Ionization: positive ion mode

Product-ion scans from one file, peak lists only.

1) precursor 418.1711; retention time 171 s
- top (70-100%): 418.1711

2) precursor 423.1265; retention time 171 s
- top (70-100%): 423.1265

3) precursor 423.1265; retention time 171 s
- top (70-100%): 423.1275
- low (0-10%): 96.8623

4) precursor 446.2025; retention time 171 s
- top (70-100%): 446.2025

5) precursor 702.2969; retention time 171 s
- top (70-100%): 702.2969

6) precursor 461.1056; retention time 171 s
- top (70-100%): 461.1056

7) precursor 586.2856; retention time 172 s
- top (70-100%): 586.2856

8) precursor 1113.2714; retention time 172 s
- top (70-100%): 1113.2714

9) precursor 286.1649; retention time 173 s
- top (70-100%): 96.8614
- high (30-70%): 50.1316, 53.6082, 68.6370, 81.8882, 85.6094, 193.2702, 278.2433

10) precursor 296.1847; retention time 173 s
- top (70-100%): 296.1847

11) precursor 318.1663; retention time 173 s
- top (70-100%): 318.1663

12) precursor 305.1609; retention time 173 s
- top (70-100%): 305.1609

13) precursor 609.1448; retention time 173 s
- top (70-100%): 609.1448

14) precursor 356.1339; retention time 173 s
- top (70-100%): 356.1339

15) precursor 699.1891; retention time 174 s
- top (70-100%): 699.1891

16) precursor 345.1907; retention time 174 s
- top (70-100%): 345.1907

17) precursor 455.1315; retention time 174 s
- top (70-100%): 455.1325
- low (0-10%): 70.8971, 96.8591, 96.8648, 270.0304, 420.7351

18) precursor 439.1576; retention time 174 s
- top (70-100%): 439.1576

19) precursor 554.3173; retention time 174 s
- top (70-100%): 554.3173

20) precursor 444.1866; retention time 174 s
- top (70-100%): 444.1866

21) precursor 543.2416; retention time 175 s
- top (70-100%): 543.2416

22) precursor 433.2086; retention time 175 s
- top (70-100%): 163.0391, 227.1278, 422.2024, 433.2086
- high (30-70%): 141.9588, 249.1098, 257.1384, 409.1834, 411.1993, 413.2148

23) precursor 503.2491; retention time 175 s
- top (70-100%): 503.2491

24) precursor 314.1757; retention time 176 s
- top (70-100%): 314.1758

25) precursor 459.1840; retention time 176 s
- top (70-100%): 459.1840

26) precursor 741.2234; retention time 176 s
- top (70-100%): 741.2233

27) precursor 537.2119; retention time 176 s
- top (70-100%): 537.2119

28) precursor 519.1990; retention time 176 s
- top (70-100%): 519.1990

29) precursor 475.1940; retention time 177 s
- top (70-100%): 475.1939
- low (0-10%): 96.8613, 175.0371, 207.2079, 263.0902, 277.1052, 317.0848, 394.7049

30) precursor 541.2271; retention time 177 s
- top (70-100%): 541.2271

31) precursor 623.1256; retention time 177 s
- top (70-100%): 389.2178
- high (30-70%): 209.1541, 322.1503, 411.1998, 434.2759
- mid (10-30%): 219.1496, 299.0743, 390.2213, 537.2090, 623.1254

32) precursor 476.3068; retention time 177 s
- top (70-100%): 476.3068

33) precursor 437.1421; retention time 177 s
- top (70-100%): 437.1438
- low (0-10%): 76.0720, 88.9158, 89.0934, 96.8595, 130.0026, 163.0400, 189.0941, 275.9029

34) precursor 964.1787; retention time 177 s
- top (70-100%): 163.0395
- mid (10-30%): 295.0457
- low (0-10%): 89.0395, 135.0446, 145.0290

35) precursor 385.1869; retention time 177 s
- top (70-100%): 385.1869

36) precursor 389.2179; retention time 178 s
- top (70-100%): 389.2179

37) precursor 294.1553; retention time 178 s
- top (70-100%): 294.1553

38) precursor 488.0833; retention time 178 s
- top (70-100%): 488.0833

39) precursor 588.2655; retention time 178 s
- top (70-100%): 588.2656

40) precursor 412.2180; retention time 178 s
- top (70-100%): 412.2180

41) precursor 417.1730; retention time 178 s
- top (70-100%): 417.1730

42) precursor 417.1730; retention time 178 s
- top (70-100%): 417.1739
- low (0-10%): 96.8606, 285.1305

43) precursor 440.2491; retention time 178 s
- top (70-100%): 440.2491

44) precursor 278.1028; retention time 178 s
- top (70-100%): 146.0812
- high (30-70%): 278.1023
- mid (10-30%): 163.0389
- low (0-10%): 130.0864, 134.0602, 137.0598, 147.0845, 150.0550, 209.0809, 276.0867

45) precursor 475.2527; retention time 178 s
- top (70-100%): 434.2040
- mid (10-30%): 389.2185, 435.2071, 439.1591, 462.2351
- low (0-10%): 209.1544, 322.1508, 411.2005, 434.2746, 475.2532

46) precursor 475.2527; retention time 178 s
- top (70-100%): 475.2537
- low (0-10%): 96.8587, 96.8646, 185.9993, 216.0635, 264.2755, 295.1893, 296.0880, 419.9146

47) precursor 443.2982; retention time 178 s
- top (70-100%): 443.2982

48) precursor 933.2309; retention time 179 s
- top (70-100%): 933.2309

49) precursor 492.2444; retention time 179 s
- top (70-100%): 492.2444

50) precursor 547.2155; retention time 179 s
- top (70-100%): 412.2184
- high (30-70%): 322.1501
- mid (10-30%): 299.0742, 303.0501, 342.1706, 413.2217, 417.1736, 440.2497, 542.2605
- low (0-10%): 547.2160

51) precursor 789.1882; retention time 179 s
- top (70-100%): 789.1882

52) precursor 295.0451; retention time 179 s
- top (70-100%): 295.0451

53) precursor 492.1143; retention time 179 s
- top (70-100%): 492.1143

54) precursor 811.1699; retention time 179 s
- top (70-100%): 811.1699

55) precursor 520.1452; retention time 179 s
- top (70-100%): 96.8581, 163.0397
- high (30-70%): 96.8652
- mid (10-30%): 121.9437, 210.7778, 383.3311
- low (0-10%): 148.9295, 156.1608, 263.3119, 407.8864

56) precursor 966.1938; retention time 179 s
- top (70-100%): 966.1938

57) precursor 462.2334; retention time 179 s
- top (70-100%): 462.2334

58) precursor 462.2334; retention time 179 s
- top (70-100%): 462.2357
- high (30-70%): 96.8640
- mid (10-30%): 96.8573
- low (0-10%): 115.0392, 133.0500, 182.8322, 205.2332, 293.1683, 296.8548

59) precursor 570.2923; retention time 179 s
- top (70-100%): 570.2923

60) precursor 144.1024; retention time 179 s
- top (70-100%): 144.1024

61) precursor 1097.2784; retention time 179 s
- top (70-100%): 1097.2783

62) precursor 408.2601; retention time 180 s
- top (70-100%): 408.2601

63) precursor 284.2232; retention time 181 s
- top (70-100%): 284.2232

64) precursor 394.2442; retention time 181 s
- top (70-100%): 187.1334
- high (30-70%): 96.8615, 394.2444
- mid (10-30%): 85.0660
- low (0-10%): 77.1050, 85.9013, 329.7462

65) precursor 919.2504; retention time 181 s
- top (70-100%): 919.2504

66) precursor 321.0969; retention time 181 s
- top (70-100%): 321.0969

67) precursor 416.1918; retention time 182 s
- top (70-100%): 299.0740, 322.1498, 325.0920
- high (30-70%): 371.1679
- mid (10-30%): 163.0390, 277.0920, 315.0478, 394.2439, 411.1288, 416.1918

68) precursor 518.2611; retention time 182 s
- top (70-100%): 207.1390
- high (30-70%): 74.0525, 96.8592, 147.1166, 170.9691, 189.1285, 391.1755, 475.1184

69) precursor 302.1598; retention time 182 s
- top (70-100%): 302.1598

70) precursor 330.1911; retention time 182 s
- top (70-100%): 219.1014
- high (30-70%): 302.1598
- mid (10-30%): 137.0961, 181.1223, 207.1380, 220.1048, 322.1495, 330.1909
- low (0-10%): 225.1485, 237.1121

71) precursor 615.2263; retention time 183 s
- top (70-100%): 96.8625, 615.2234
- high (30-70%): 453.1707
- mid (10-30%): 77.0587, 94.8907, 96.0565, 203.0522, 291.1205, 306.0700

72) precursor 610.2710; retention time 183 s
- top (70-100%): 610.2710

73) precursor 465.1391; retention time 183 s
- top (70-100%): 465.1391

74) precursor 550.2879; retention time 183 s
- top (70-100%): 550.2878

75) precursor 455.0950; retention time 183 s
- top (70-100%): 455.0950

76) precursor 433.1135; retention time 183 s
- top (70-100%): 433.1135

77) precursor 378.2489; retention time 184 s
- top (70-100%): 378.2489

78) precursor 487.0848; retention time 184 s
- top (70-100%): 487.0848

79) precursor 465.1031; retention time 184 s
- top (70-100%): 465.1031

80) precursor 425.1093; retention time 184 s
- top (70-100%): 425.1093

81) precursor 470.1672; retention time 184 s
- top (70-100%): 294.2072, 296.2229
- high (30-70%): 282.2072, 310.2020
- mid (10-30%): 181.1228, 295.2107, 297.2262, 303.0500, 425.1090
- low (0-10%): 280.1915

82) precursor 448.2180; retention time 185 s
- top (70-100%): 448.2180

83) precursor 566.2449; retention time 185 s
- top (70-100%): 566.2449

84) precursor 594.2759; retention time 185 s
- top (70-100%): 594.2759

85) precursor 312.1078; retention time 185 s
- top (70-100%): 207.1382, 312.1080
- high (30-70%): 181.1225, 225.1487, 295.0815
- mid (10-30%): 140.0683, 141.9588, 182.9854, 301.0346, 303.0498

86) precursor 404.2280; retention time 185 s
- top (70-100%): 404.2280

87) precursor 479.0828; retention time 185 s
- top (70-100%): 479.0828

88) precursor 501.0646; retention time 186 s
- top (70-100%): 501.0646

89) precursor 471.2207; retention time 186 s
- top (70-100%): 465.1040
- mid (10-30%): 303.0504, 466.1072
- low (0-10%): 299.0744, 301.0349, 321.1450, 322.1501, 448.2188, 467.1093, 471.2209

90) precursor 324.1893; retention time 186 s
- top (70-100%): 302.2075, 303.0497
- high (30-70%): 222.1125, 285.1309, 312.1078, 324.1892
- mid (10-30%): 141.9587, 267.1703, 301.0344, 318.1804

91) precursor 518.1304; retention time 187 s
- top (70-100%): 96.8635
- high (30-70%): 163.0405
- mid (10-30%): 69.9474, 95.9116, 178.1350, 246.2417

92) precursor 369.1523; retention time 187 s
- top (70-100%): 369.1521
- high (30-70%): 302.2076, 303.0497, 318.1809, 364.1969
- mid (10-30%): 141.9587, 182.9852, 222.1125, 285.1310, 324.1892

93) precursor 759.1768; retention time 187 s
- top (70-100%): 759.1768

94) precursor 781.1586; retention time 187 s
- top (70-100%): 184.0735, 479.1171
- high (30-70%): 96.8615, 163.0401, 781.1607
- mid (10-30%): 86.0973, 125.0006, 181.9527, 472.5274, 621.0499

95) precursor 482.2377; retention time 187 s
- top (70-100%): 482.2377

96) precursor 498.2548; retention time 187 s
- top (70-100%): 479.0828
- high (30-70%): 465.1038, 492.1141
- mid (10-30%): 303.0499, 466.1070, 480.0861, 488.0830, 490.0985
- low (0-10%): 163.0390, 493.1174

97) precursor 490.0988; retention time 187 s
- top (70-100%): 490.0988

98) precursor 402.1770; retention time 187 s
- top (70-100%): 402.1770

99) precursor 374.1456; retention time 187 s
- top (70-100%): 374.1456

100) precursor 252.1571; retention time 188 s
- top (70-100%): 252.1574
- mid (10-30%): 96.8629
- low (0-10%): 94.9606, 114.9636, 123.9702
